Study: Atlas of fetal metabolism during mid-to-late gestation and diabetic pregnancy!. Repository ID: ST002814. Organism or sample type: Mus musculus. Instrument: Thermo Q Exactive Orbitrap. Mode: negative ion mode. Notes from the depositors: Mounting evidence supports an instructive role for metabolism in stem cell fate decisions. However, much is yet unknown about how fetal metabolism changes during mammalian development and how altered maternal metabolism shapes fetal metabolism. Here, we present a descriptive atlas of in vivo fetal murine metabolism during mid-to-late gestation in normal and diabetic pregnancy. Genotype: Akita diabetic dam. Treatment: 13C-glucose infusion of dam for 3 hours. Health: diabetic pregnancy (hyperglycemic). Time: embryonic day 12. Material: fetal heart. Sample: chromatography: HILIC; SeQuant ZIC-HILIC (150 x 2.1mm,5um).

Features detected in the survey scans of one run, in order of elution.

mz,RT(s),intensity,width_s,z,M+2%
355.9994,1073,1.7e4,65,-,-
318.8867,1073,1.5e4,17,-,-
454.8387,1073,1.4e4,24,-,-
527.9703,1073,1.2e4,37,-,-
461.9633,1073,1.1e4,31,-,-
406.8669,1073,1.1e4,31,-,-
414.8433,1073,9.7e3,195,-,-
330.9118,1073,9.4e3,212,-,-
337.8780,1073,7.7e3,34,-,-
372.8916,1076,9.6e4,20,-,-
332.8995,1076,7.3e4,30,-,-
416.8401,1076,6.7e4,23,-,-
350.8685,1076,6.1e4,30,-,-
303.9010,1076,5.9e4,17,-,-
306.9204,1076,5.3e4,27,-,-
434.8409,1076,4.3e4,30,-,-
418.8645,1076,3.8e4,24,-,-
370.8710,1076,3.7e4,20,-,-
258.9082,1076,3.4e4,13,-,-
500.8115,1076,3.4e4,20,-,-
352.8924,1076,3.2e4,44,-,-
456.8321,1076,3.0e4,24,-,-
283.9052,1076,2.9e4,17,-,-
606.7762,1076,2.6e4,13,-,-
378.8716,1076,2.5e4,30,-,-
611.9540,1076,1.6e4,23,-,-
286.9212,1076,1.4e4,41,-,-
238.8906,1076,1.1e4,27,-,-
291.8940,1080,9.2e4,20,-,-
397.8574,1080,8.3e4,17,-,-
364.8716,1080,7.5e4,20,-,-
438.8631,1080,7.2e4,20,-,-
344.8754,1080,7.2e4,20,-,-
417.8531,1080,6.8e4,17,-,-
182.9904,1080,6.6e4,47,-,-
450.8395,1080,6.3e4,17,-,-
356.8833,1080,6.2e4,20,-,-
311.8898,1080,6.2e4,27,-,-
336.8869,1080,6.0e4,20,-,-
250.9193,1080,5.6e4,23,-,-
389.8686,1080,5.3e4,13,-,-
478.8554,1080,4.4e4,20,-,-
442.8501,1080,4.3e4,14,-,-
470.8351,1080,4.1e4,17,-,-
556.8032,1080,4.0e4,20,-,-
346.8865,1080,3.2e4,17,-,-
396.8595,1080,2.9e4,17,-,-
522.8035,1080,2.7e4,13,-,-
436.8429,1080,2.5e4,23,-,-
483.9447,1080,2.5e4,27,-,-
432.8555,1080,2.4e4,17,-,-
292.9080,1080,2.2e4,37,-,-
589.9088,1080,2.0e4,17,-,-
304.8998,1080,1.9e4,17,-,-
840.6938,1080,1.8e4,13,-,-
160.9477,1080,1.8e4,465,-,-
524.8284,1080,1.7e4,17,-,-
412.8839,1080,1.6e4,13,-,-
366.8835,1083,7.3e4,20,-,-
409.8652,1083,5.7e4,23,-,-
386.8791,1083,5.4e4,17,-,-
333.8972,1083,5.1e4,20,-,-
419.8648,1083,5.0e4,23,-,-
495.8327,1083,5.0e4,17,-,-
462.8470,1083,4.7e4,20,-,-
485.8359,1083,4.6e4,17,-,-
452.8503,1083,4.5e4,24,-,-
523.8172,1083,4.4e4,14,-,-
399.8685,1083,4.4e4,20,-,-
538.8178,1083,4.3e4,27,-,-
548.8133,1083,4.3e4,14,-,-
503.8214,1083,4.1e4,23,-,-
515.8289,1083,4.0e4,17,-,-
644.7816,1083,3.9e4,20,-,-
439.8608,1083,3.9e4,14,-,-
376.8627,1083,3.3e4,24,-,-
591.7994,1083,3.1e4,17,-,-
609.7842,1083,3.1e4,17,-,-
472.8474,1083,3.1e4,17,-,-
576.7993,1083,2.9e4,14,-,-
313.9010,1083,2.8e4,17,-,-
715.7490,1083,2.7e4,13,-,-
373.8832,1083,2.6e4,17,-,-
210.0789,1083,2.5e4,24,-,-
694.7570,1083,2.4e4,20,-,-
662.7688,1083,2.3e4,17,-,-
184.9513,1083,2.2e4,482,-,-
109.0391,1083,2.2e4,33,-,-
384.8746,1083,2.2e4,14,-,-
482.8261,1083,2.1e4,31,-,-
621.7915,1083,2.0e4,14,-,-
673.7624,1083,1.7e4,14,-,-
544.8267,1083,1.6e4,13,-,-
254.0691,1083,1.3e4,23,-,-
505.8318,1086,5.6e4,17,-,-
558.8136,1086,4.4e4,17,-,-
122.9798,1086,3.8e4,17,-,-
568.8106,1086,3.4e4,14,-,-
611.7959,1086,2.6e4,13,-,-
767.7432,1086,2.6e4,30,3,-
716.7533,1086,2.1e4,30,-,-
932.6904,1086,2.1e4,23,-,-
803.7299,1086,2.1e4,23,-,-
100.9717,1090,1.2e5,27,-,-
760.7478,1090,9.1e4,30,-,-
666.2769,1090,5.6e4,30,-,-
590.8118,1090,4.9e4,34,-,-
746.7503,1090,4.2e4,24,-,-
655.2855,1090,3.6e4,27,-,-
789.7333,1090,2.7e4,20,3,-
664.7776,1090,2.5e4,34,-,-
91.6366,1090,2.4e4,20,-,-
621.8122,1090,2.1e4,20,-,-
588.7909,1090,1.6e4,20,-,-
547.8248,1090,1.6e4,31,-,-
100.9947,1093,1.7e5,20,-,-
895.3644,1093,5.8e4,24,-,-
389.8753,1093,3.9e4,24,-,-
919.6938,1093,3.7e4,27,-,-
661.4465,1093,2.6e4,17,-,-
972.6757,1093,2.6e4,24,-,-
241.2160,1093,2.2e4,639,-,-
122.9549,1093,2.2e4,27,-,-
738.7528,1097,2.1e5,31,1,-
632.7885,1097,2.0e5,34,1,-
654.7846,1097,1.8e5,34,-,-
122.9501,1097,1.7e5,14,-,-
897.7004,1097,1.2e5,27,1,-
754.0787,1097,1.2e5,24,-,-
526.8250,1097,1.1e5,34,-,-
732.0887,1097,1.1e5,27,-,-
134.9839,1097,1.1e5,167,-,-
767.4107,1097,9.5e4,20,-,-
838.0531,1097,9.5e4,20,-,-
866.7114,1097,7.3e4,27,-,-
873.3748,1097,6.7e4,24,-,-
188.9271,1097,5.6e4,31,-,-
686.2723,1097,5.0e4,27,2,-
140.9571,1097,4.3e4,14,-,-
739.2554,1097,3.7e4,31,2,-
122.9465,1097,3.3e4,17,-,-
91.6373,1097,3.2e4,17,-,-
769.7670,1097,3.2e4,27,-,-
648.1151,1097,3.2e4,21,-,-
944.0164,1097,2.9e4,21,-,-
782.0712,1097,2.8e4,27,-,-
151.0384,1097,1.8e4,119,-,-
101.0107,1100,1.7e5,34,-,-
123.0021,1100,1.5e5,24,-,-
100.9870,1100,1.4e5,34,-,-
683.4359,1100,1.3e5,27,-,-
100.9805,1100,1.3e5,31,-,-
182.9871,1100,1.3e5,38,-,-
908.7019,1100,1.1e5,34,-,-
123.9999,1100,1.1e5,27,-,-
789.4005,1100,1.1e5,24,-,-
401.3677,1100,9.9e4,34,-,-
188.9078,1100,9.7e4,13,-,-
696.7719,1100,9.5e4,31,-,-
860.0426,1100,8.7e4,21,-,-
189.0067,1100,8.7e4,24,-,-
182.9545,1100,7.1e4,75,-,-
652.7863,1100,6.8e4,34,-,-
228.8902,1100,6.2e4,17,-,-
166.9310,1100,6.1e4,21,-,-
719.2594,1100,5.9e4,30,2,-
950.6816,1100,5.6e4,24,-,-
229.0231,1100,5.3e4,21,-,-
256.9255,1100,5.0e4,21,-,-
183.0235,1100,4.5e4,31,-,-
184.9375,1100,4.5e4,27,-,-
185.0332,1100,4.2e4,28,-,-
825.2231,1100,3.9e4,23,-,-
724.7668,1100,3.9e4,17,-,-
162.9347,1100,3.8e4,27,-,-
100.9766,1100,3.7e4,48,-,-
719.0918,1100,3.5e4,24,-,-
633.2913,1100,3.3e4,27,2,-
188.9730,1100,3.3e4,24,-,-
845.2193,1100,3.2e4,24,-,-
205.0055,1100,3.2e4,17,-,-
825.0564,1100,3.2e4,20,-,-
898.2022,1100,3.0e4,14,-,-
674.7930,1100,2.9e4,24,-,-
149.9767,1100,2.9e4,24,-,-
878.2044,1100,2.9e4,20,2,-
754.4131,1100,2.8e4,20,-,-
79.8632,1100,2.4e4,21,-,-
860.7046,1100,2.3e4,34,-,-
711.4301,1100,2.1e4,24,-,-
134.9714,1100,1.9e4,322,-,-
237.1330,1100,1.7e4,379,-,-
187.9537,1104,2.2e5,21,-,-
484.8480,1104,2.1e5,34,-,-
791.7353,1104,1.9e5,27,-,-
771.7394,1104,1.8e5,31,1,-
147.9610,1104,1.7e5,24,-,-
246.9412,1104,1.7e5,21,-,-
253.9259,1104,1.6e5,21,-,-
356.9023,1104,1.6e5,24,-,-
200.9558,1104,1.5e5,34,-,-
343.8946,1104,1.4e5,21,-,-
82.9731,1104,1.3e5,27,-,-
314.8985,1104,1.3e5,34,-,-
802.7360,1104,1.3e5,34,-,-
165.9717,1104,1.2e5,27,-,-
844.7179,1104,1.1e5,31,-,-
100.9566,1104,1.1e5,24,-,-
348.3859,1104,1.0e5,38,2,-
368.3819,1104,9.9e4,41,2,-
453.8478,1104,9.8e4,34,-,-
100.9801,1104,9.1e4,31,-,-
707.7659,1104,8.8e4,34,-,-
190.9533,1104,8.6e4,21,-,-
293.9184,1104,8.4e4,24,-,-
983.6673,1104,7.7e4,27,-,-
270.9413,1104,7.6e4,21,-,-
204.9690,1104,7.4e4,24,-,-
613.2950,1104,7.2e4,27,-,-
131.9661,1104,7.0e4,24,-,-
164.9764,1104,6.9e4,27,-,-
813.7298,1104,6.8e4,27,-,-
749.7572,1104,6.2e4,31,-,-
359.8903,1104,5.9e4,31,-,-
143.0309,1104,5.8e4,41,-,-
250.9384,1104,5.7e4,21,-,-
81.9894,1104,5.7e4,38,-,-
295.4039,1104,5.2e4,24,-,-
560.3130,1104,4.7e4,34,2,-
580.3097,1104,4.5e4,34,-,-
180.9595,1104,4.5e4,14,-,-
817.3923,1104,4.4e4,20,-,-
772.2407,1104,4.2e4,31,2,-
99.0411,1104,4.2e4,38,-,-
183.9823,1104,4.0e4,24,-,-
399.8818,1104,4.0e4,24,-,-
202.9511,1104,3.9e4,14,-,-
449.8585,1104,3.4e4,34,-,-
270.9776,1104,3.4e4,21,-,-
792.2372,1104,3.1e4,24,-,-
310.9335,1104,2.9e4,14,-,-
143.9898,1104,2.6e4,21,-,-
158.9870,1104,2.5e4,14,-,-
689.4480,1104,1.7e4,20,-,-
100.9735,1107,1.8e5,14,-,-
100.9875,1107,1.5e5,28,-,-
877.7028,1107,1.3e5,31,1,-
601.8018,1107,1.1e5,34,-,-
188.9449,1107,7.9e4,31,-,-
228.8945,1107,7.0e4,14,-,-
643.7936,1107,6.0e4,34,-,-
100.9886,1107,6.0e4,28,-,-
150.9608,1107,5.9e4,24,-,-
166.9631,1107,5.8e4,24,-,-
84.9891,1107,5.8e4,31,-,-
168.9713,1107,5.3e4,24,-,-
183.0279,1107,5.2e4,79,-,-
100.9696,1107,5.2e4,45,-,-
167.0132,1107,4.6e4,24,-,-
140.9582,1107,4.6e4,24,-,-
166.9615,1107,4.5e4,24,-,-
141.0212,1107,4.2e4,24,-,-
160.9631,1107,4.2e4,44,-,-
100.9903,1107,4.1e4,48,-,-
114.9996,1107,4.1e4,48,-,-
758.7489,1107,3.9e4,38,-,-
188.9491,1107,3.9e4,24,-,-
188.9014,1107,3.7e4,17,-,-
140.9821,1107,3.7e4,27,-,-
178.9740,1107,3.6e4,219,-,-
855.7204,1107,3.4e4,27,-,-
99.0047,1107,3.3e4,41,-,-
144.9540,1107,3.3e4,55,-,-
163.9925,1107,3.3e4,24,-,-
383.8871,1107,3.2e4,17,-,-
188.8706,1107,3.0e4,17,-,-
683.7700,1107,2.8e4,24,-,-
248.9955,1107,2.4e4,14,-,-
122.9517,1110,1.7e5,21,-,-
100.9955,1110,1.7e5,14,-,-
122.9819,1110,1.5e5,21,-,-
188.9107,1110,1.0e5,14,-,-
100.9577,1110,8.1e4,24,-,-
166.9335,1110,6.4e4,24,-,-
852.7106,1110,4.6e4,17,-,-
184.9401,1110,3.8e4,24,-,-
122.9727,1110,3.7e4,31,-,-
103.0133,1110,1.4e4,606,-,-
375.8673,1114,1.8e5,14,-,-
840.6950,1114,1.3e5,14,-,-
726.7443,1114,1.1e5,10,-,-
673.7621,1114,1.1e5,10,-,-
734.7310,1114,1.0e5,14,-,-
620.7806,1114,9.9e4,10,-,-
567.7982,1114,8.3e4,14,-,-
587.7939,1114,7.9e4,14,-,-
693.7570,1114,7.8e4,14,-,-
799.7235,1114,5.7e4,10,-,-
456.8323,1117,1.9e5,14,-,-
628.7674,1117,1.8e5,14,-,-
522.8035,1117,1.6e5,14,-,-
562.7958,1117,9.4e4,14,-,-
500.8218,1117,7.8e4,14,-,-
182.9549,1117,6.3e4,99,-,-
212.9564,1117,6.2e4,28,-,-
394.8582,1117,5.5e4,14,-,-
293.8974,1117,4.5e4,17,-,-
312.8741,1117,4.4e4,28,-,-
278.9278,1117,3.3e4,28,-,-
352.8661,1117,3.2e4,20,-,-
318.9210,1117,2.5e4,14,-,-
359.8688,1117,2.2e4,17,-,-
424.8269,1121,1.4e5,11,-,-
472.8060,1121,1.1e5,17,-,-
146.9846,1121,1.1e5,38,-,-
538.7773,1121,1.0e5,14,-,-
372.8762,1121,4.9e4,14,-,-
253.9049,1121,3.1e4,31,-,-
290.8923,1121,1.5e4,14,-,-
187.9328,1124,1.1e5,34,-,-
554.7510,1124,8.2e4,17,-,-
488.7798,1124,7.2e4,17,-,-
532.7694,1124,6.0e4,14,-,-
410.8322,1124,4.9e4,17,-,-
266.9125,1124,4.8e4,34,-,-
434.8116,1124,3.9e4,17,-,-
309.8712,1124,1.9e4,21,-,-
178.9324,1128,1.6e5,31,-,-
548.7434,1128,8.8e4,21,-,-
570.7247,1128,8.1e4,17,-,-
504.7538,1128,6.4e4,21,-,-
182.9547,1128,6.4e4,76,-,-
388.8503,1128,6.0e4,21,-,-
138.9209,1128,5.1e4,27,-,-
182.8963,1128,4.6e4,79,-,-
138.9572,1128,4.4e4,35,-,-
450.7856,1128,4.4e4,27,-,-
692.6636,1128,3.8e4,10,-,-
488.8056,1128,3.5e4,21,-,-
670.6811,1128,3.5e4,17,-,-
368.8399,1128,3.5e4,24,-,-
344.8602,1128,3.3e4,17,-,-
160.9397,1128,3.1e4,34,-,-
610.7168,1128,2.9e4,14,-,-
626.6909,1128,2.8e4,21,-,-
182.9792,1128,2.5e4,48,-,-
204.8784,1128,2.4e4,21,-,-
282.9018,1128,2.3e4,17,-,-
464.7611,1131,2.1e5,31,-,-
116.9432,1131,1.6e5,27,-,-
106.9922,1131,8.3e4,31,-,-
466.7592,1131,7.0e4,35,-,-
328.8477,1131,7.0e4,28,-,-
426.8059,1131,6.8e4,31,-,-
586.6992,1131,5.9e4,35,-,-
269.8789,1131,5.7e4,27,-,-
384.8141,1131,5.5e4,21,-,-
82.9730,1131,5.3e4,14,-,-
504.7795,1131,5.1e4,28,-,-
160.9540,1131,4.5e4,27,-,-
306.8660,1131,4.2e4,27,-,-
138.9342,1131,4.1e4,27,-,-
708.6361,1131,3.1e4,21,-,-
648.6991,1131,2.8e4,34,-,-
220.8483,1131,2.7e4,24,-,-
138.8964,1131,2.6e4,21,-,-
686.6542,1131,2.6e4,41,-,-
506.7510,1131,2.6e4,38,-,-
428.8034,1131,2.4e4,14,-,-
522.7249,1131,2.2e4,62,-,-
198.9610,1131,1.4e4,21,-,-
116.9724,1134,2.0e5,14,-,-
222.9224,1134,2.0e5,35,-,-
161.9558,1134,1.5e5,31,-,-
238.8964,1134,1.4e5,24,-,-
404.8240,1134,1.4e5,27,-,-
442.7798,1134,1.3e5,38,-,-
244.9303,1134,1.1e5,31,-,-
382.8421,1134,8.2e4,28,-,-
564.7174,1134,7.2e4,45,-,-
125.0027,1134,6.8e4,35,-,-
158.9485,1134,6.7e4,31,-,-
72.9746,1134,6.6e4,14,-,-
400.7880,1134,5.8e4,38,-,-
160.9422,1134,5.2e4,28,-,-
194.9063,1134,5.2e4,24,-,-
602.6728,1134,5.0e4,41,-,-
216.9295,1134,4.7e4,27,-,-
116.9504,1134,4.7e4,31,-,-
116.9405,1134,4.4e4,21,-,-
98.9470,1134,4.2e4,24,-,-
360.8345,1134,4.2e4,28,-,-
206.9160,1134,3.8e4,55,-,-
163.9351,1134,3.5e4,27,-,-
566.7157,1134,3.4e4,34,-,-
588.6974,1134,3.1e4,28,-,-
160.8932,1134,2.9e4,31,-,-
184.9868,1134,2.8e4,192,-,-
366.8679,1134,2.8e4,17,-,-
406.8220,1134,2.7e4,21,-,-
